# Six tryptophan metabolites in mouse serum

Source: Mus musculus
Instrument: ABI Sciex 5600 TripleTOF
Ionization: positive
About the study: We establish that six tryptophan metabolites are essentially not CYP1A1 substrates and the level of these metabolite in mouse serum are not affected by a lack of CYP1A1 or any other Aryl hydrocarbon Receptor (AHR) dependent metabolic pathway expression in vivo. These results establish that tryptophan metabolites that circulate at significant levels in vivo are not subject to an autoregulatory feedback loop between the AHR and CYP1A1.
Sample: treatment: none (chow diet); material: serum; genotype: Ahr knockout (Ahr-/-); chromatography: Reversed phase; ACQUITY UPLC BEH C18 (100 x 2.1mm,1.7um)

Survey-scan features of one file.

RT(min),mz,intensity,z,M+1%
15.33,795.610,9.3e2,-,-
15.33,769.595,9.2e2,-,-
15.33,731.576,8.9e2,-,-
15.33,785.621,8.9e2,-,-
15.33,786.102,8.3e2,-,-
15.33,397.183,8.2e2,-,-
15.33,760.584,8.1e2,-,-
15.33,796.758,8.0e2,-,-
15.33,925.709,7.9e2,-,-
15.33,414.287,7.9e2,-,-
15.33,701.555,6.9e2,-,-
15.33,897.119,6.7e2,-,-
15.33,488.302,6.5e2,-,-
15.33,185.153,6.4e2,-,-
15.33,327.227,6.0e2,-,-
15.33,626.429,5.9e2,-,-
15.33,167.142,5.5e2,-,-
15.33,157.122,5.1e2,-,-
15.33,756.583,5.0e2,-,-
15.33,686.440,4.7e2,-,-
15.33,395.215,4.7e2,-,-
15.33,617.413,4.7e2,-,-
15.33,612.611,4.7e2,-,-
15.33,605.547,4.6e2,-,-
15.33,150.128,3.9e2,-,-
15.37,902.537,1.2e3,-,-
15.37,780.588,1.2e3,-,-
15.37,594.449,1.2e3,-,-
15.37,878.539,1.1e3,-,-
15.37,717.563,1.0e3,1,44
15.37,779.577,8.6e2,-,-
15.37,910.520,7.9e2,-,-
15.37,738.425,7.7e2,-,-
15.37,354.186,7.0e2,-,-
15.37,353.158,6.8e2,-,-
15.37,213.110,6.8e2,-,-
15.37,772.546,6.6e2,-,-
15.37,228.197,5.5e2,-,-
15.37,865.640,4.1e2,-,-
15.41,227.200,1.2e3,-,-
